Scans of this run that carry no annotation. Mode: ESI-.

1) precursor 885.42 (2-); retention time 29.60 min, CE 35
[493.36, 136]
[611.54, 1000]
[786.25, 191]
[801.71, 397]
[854.83, 140]
[858.48, 130]
[860.37, 85]
[867.37, 139]
[1259.55, 325]
[1260.54, 130]

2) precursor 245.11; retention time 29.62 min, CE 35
[130.06, 36]
[227.09, 1000]

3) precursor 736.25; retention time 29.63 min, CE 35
[485.31, 40]
[688.34, 34]
[700.18, 77]
[706.42, 53]
[718.32, 1000]

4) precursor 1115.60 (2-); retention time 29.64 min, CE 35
[985.45, 473]
[1049.94, 300]
[1058.09, 441]
[1058.88, 731]
[1094.42, 276]
[1095.46, 334]
[1097.95, 525]
[1098.90, 1000]
[1971.05, 397]
[1972.03, 561]

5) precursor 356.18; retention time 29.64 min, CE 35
[127.97, 726]
[146.01, 1000]
[180.95, 128]
[227.20, 159]
[241.17, 31]
[312.22, 153]
[338.04, 53]

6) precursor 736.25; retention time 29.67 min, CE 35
[688.30, 34]
[700.34, 73]
[706.42, 40]
[718.27, 1000]

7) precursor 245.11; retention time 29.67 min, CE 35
[227.05, 1000]

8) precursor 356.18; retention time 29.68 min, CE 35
[101.99, 41]
[127.93, 680]
[146.04, 1000]
[181.04, 71]
[227.25, 166]
[240.23, 48]
[241.08, 42]
[312.13, 65]

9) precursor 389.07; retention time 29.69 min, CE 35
[128.99, 71]
[146.91, 70]
[172.89, 99]
[191.03, 1000]
[299.15, 133]
[343.05, 62]
[345.18, 39]
[353.00, 42]
[370.18, 141]
[371.14, 539]

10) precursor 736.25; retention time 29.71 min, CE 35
[485.26, 34]
[688.40, 35]
[700.29, 75]
[706.44, 37]
[718.30, 1000]

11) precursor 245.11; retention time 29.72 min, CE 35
[130.03, 32]
[227.07, 1000]

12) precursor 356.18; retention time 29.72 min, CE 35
[128.00, 711]
[145.96, 1000]
[227.19, 91]
[312.05, 31]
[338.22, 36]

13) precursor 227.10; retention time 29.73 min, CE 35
[114.01, 122]
[181.03, 53]
[183.17, 237]
[210.03, 1000]

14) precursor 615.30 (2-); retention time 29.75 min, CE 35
[468.35, 411]
[517.14, 64]
[566.06, 193]
[567.31, 37]
[571.16, 35]
[579.44, 122]
[597.36, 1000]

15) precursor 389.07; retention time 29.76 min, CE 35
[128.96, 88]
[146.98, 83]
[173.02, 155]
[191.01, 1000]
[209.10, 83]
[299.16, 126]
[343.19, 92]
[355.16, 43]
[370.25, 164]
[371.19, 456]

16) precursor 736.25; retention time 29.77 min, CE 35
[485.33, 47]
[569.15, 35]
[670.77, 48]
[700.34, 31]
[701.34, 52]
[718.25, 408]
[719.26, 1000]

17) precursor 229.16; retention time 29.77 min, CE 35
[115.92, 492]
[185.17, 1000]
[211.21, 51]
[212.00, 34]

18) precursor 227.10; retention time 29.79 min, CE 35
[114.03, 129]
[181.12, 39]
[183.12, 222]
[210.02, 1000]

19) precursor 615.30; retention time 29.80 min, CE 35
[450.59, 33]
[468.34, 382]
[516.89, 63]
[553.34, 31]
[556.99, 30]
[566.03, 143]
[566.95, 48]
[579.38, 195]
[597.42, 1000]

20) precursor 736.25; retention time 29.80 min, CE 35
[689.14, 40]
[701.32, 33]
[707.55, 40]
[718.30, 508]
[719.37, 1000]

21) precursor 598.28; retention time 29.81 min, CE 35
[187.22, 195]
[356.18, 206]
[357.18, 99]
[384.31, 194]
[428.36, 1000]
[469.33, 185]
[541.35, 121]
[580.48, 442]
[589.01, 227]
[589.83, 251]

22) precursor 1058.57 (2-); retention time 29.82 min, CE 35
[994.43, 30]
[1987.41, 1000]

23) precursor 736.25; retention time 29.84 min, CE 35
[570.39, 33]
[689.41, 39]
[701.32, 54]
[707.38, 49]
[718.31, 240]
[719.33, 1000]

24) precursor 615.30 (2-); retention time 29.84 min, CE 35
[426.38, 34]
[450.36, 35]
[468.30, 319]
[566.07, 195]
[579.33, 139]
[597.31, 1000]
[1132.55, 34]

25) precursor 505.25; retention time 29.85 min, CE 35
[241.12, 179]
[245.27, 196]
[253.19, 54]
[259.17, 1000]
[343.12, 54]
[389.32, 50]
[415.47, 72]
[449.43, 55]
[459.05, 204]
[487.39, 211]

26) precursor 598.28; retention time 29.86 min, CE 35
[356.22, 240]
[357.28, 146]
[369.49, 85]
[428.24, 1000]
[522.46, 81]
[554.25, 152]
[576.90, 125]
[580.33, 130]
[589.09, 166]
[589.82, 116]

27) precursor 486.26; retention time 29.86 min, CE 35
[340.31, 83]
[451.29, 116]
[456.39, 71]
[468.31, 1000]

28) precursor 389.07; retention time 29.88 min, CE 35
[128.75, 57]
[146.93, 66]
[173.00, 101]
[190.94, 1000]
[227.10, 76]
[299.14, 165]
[327.35, 41]
[343.18, 77]
[370.27, 118]
[371.19, 317]

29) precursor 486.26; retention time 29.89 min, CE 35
[322.35, 35]
[340.26, 68]
[357.31, 30]
[424.37, 47]
[450.23, 35]
[451.29, 112]
[456.44, 120]
[468.28, 1000]
[469.32, 76]

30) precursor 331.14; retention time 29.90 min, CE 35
[184.01, 146]
[287.24, 67]
[313.17, 1000]
[314.27, 36]

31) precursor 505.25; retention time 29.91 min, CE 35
[160.97, 57]
[226.95, 59]
[241.29, 134]
[245.06, 198]
[259.19, 1000]
[390.06, 79]
[399.22, 117]
[447.19, 64]
[469.42, 121]
[487.11, 232]

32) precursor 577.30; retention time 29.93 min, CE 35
[331.13, 48]
[431.20, 68]
[448.41, 58]
[559.38, 1000]
[560.54, 32]

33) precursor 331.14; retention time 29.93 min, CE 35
[183.97, 133]
[286.26, 36]
[287.23, 56]
[313.13, 1000]
[314.15, 31]

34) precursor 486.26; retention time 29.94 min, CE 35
[340.38, 64]
[371.29, 33]
[399.32, 50]
[450.31, 38]
[451.38, 103]
[456.40, 132]
[468.33, 1000]
[469.26, 55]

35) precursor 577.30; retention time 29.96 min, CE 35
[431.27, 62]
[448.26, 52]
[559.36, 1000]
[560.45, 38]

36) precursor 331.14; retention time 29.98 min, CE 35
[184.01, 133]
[287.22, 70]
[313.16, 1000]
[314.29, 44]

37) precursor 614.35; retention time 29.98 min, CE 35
[357.28, 53]
[426.23, 792]
[570.36, 124]
[578.18, 49]
[579.26, 65]
[591.76, 71]
[596.36, 1000]
[597.45, 131]
[604.77, 68]
[605.53, 76]

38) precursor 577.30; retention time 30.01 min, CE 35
[431.33, 33]
[448.41, 50]
[559.36, 1000]

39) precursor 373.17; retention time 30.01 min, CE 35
[145.08, 71]
[210.14, 65]
[224.14, 192]
[227.00, 32]
[242.04, 141]
[327.17, 102]
[337.15, 45]
[338.27, 37]
[355.16, 1000]
[356.23, 440]

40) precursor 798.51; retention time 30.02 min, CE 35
[482.49, 63]
[610.50, 1000]
[736.62, 32]
[754.31, 44]
[768.55, 46]
[776.21, 40]
[780.49, 141]

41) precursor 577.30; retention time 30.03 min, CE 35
[431.31, 79]
[448.29, 70]
[559.34, 1000]
[560.39, 355]

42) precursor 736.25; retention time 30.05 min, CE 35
[569.34, 35]
[688.30, 32]
[700.29, 67]
[718.27, 1000]

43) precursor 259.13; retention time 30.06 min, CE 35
[127.95, 68]
[130.11, 45]
[241.10, 1000]

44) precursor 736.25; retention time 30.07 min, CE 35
[702.35, 49]
[708.27, 35]
[719.32, 779]
[720.29, 1000]

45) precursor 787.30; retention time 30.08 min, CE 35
[672.26, 58]
[751.46, 38]
[752.35, 149]
[764.97, 59]
[768.48, 157]
[769.40, 1000]
[770.53, 78]
[777.80, 43]

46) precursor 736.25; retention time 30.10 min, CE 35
[485.28, 32]
[688.22, 40]
[700.38, 75]
[706.38, 39]
[718.26, 1000]

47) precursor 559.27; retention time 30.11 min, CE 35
[328.29, 59]
[454.26, 94]
[472.23, 71]
[511.33, 102]
[523.24, 160]
[524.34, 111]
[529.47, 69]
[540.59, 94]
[541.33, 1000]
[542.44, 134]

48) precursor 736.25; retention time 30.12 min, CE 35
[701.23, 61]
[702.33, 52]
[707.23, 47]
[719.28, 1000]
[720.27, 748]

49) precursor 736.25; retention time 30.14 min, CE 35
[458.21, 31]
[485.34, 34]
[700.33, 61]
[718.39, 1000]

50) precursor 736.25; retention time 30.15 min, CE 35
[702.30, 68]
[707.35, 49]
[708.36, 71]
[718.67, 67]
[719.31, 741]
[720.24, 1000]

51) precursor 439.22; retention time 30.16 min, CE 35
[127.98, 474]
[209.16, 1000]
[211.08, 68]
[213.18, 42]
[280.45, 82]
[305.12, 44]
[323.67, 63]
[324.29, 850]
[393.14, 53]
[395.16, 52]

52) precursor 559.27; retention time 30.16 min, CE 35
[454.27, 63]
[496.49, 58]
[497.34, 46]
[511.38, 94]
[514.33, 77]
[523.30, 159]
[524.43, 207]
[528.11, 50]
[540.39, 123]
[541.36, 1000]

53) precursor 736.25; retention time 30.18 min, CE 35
[458.29, 37]
[486.26, 33]
[569.25, 31]
[700.42, 47]
[701.40, 60]
[706.32, 32]
[707.34, 38]
[718.29, 871]
[719.31, 1000]

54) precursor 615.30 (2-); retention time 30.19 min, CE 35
[468.32, 378]
[556.48, 34]
[579.40, 143]
[597.44, 1000]

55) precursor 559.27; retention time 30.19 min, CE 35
[454.40, 53]
[496.49, 53]
[497.30, 116]
[511.27, 136]
[523.31, 57]
[524.37, 258]
[537.06, 61]
[540.50, 198]
[541.39, 1000]
[549.97, 227]

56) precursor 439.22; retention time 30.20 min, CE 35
[127.94, 548]
[209.13, 902]
[211.04, 50]
[212.85, 39]
[313.25, 36]
[324.15, 1000]
[394.22, 44]
[395.16, 78]
[421.10, 83]
[422.41, 32]

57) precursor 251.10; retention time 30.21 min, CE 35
[221.06, 1000]

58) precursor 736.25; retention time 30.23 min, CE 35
[458.18, 31]
[485.32, 35]
[700.25, 51]
[701.32, 80]
[706.29, 33]
[718.30, 1000]
[719.30, 886]

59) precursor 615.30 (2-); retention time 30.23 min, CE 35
[450.37, 36]
[468.31, 330]
[579.36, 147]
[597.42, 1000]

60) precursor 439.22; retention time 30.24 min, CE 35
[127.95, 771]
[209.07, 982]
[323.29, 191]
[324.23, 1000]
[371.60, 125]
[393.09, 77]
[394.57, 127]
[395.40, 151]
[421.11, 219]
[424.16, 96]

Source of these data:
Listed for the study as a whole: food metagenome, blank sample
Instrument: LTQ-FT (Thermo Fisher Scientific)
Sample: food: Pork hum; organism: food metagenome
Title: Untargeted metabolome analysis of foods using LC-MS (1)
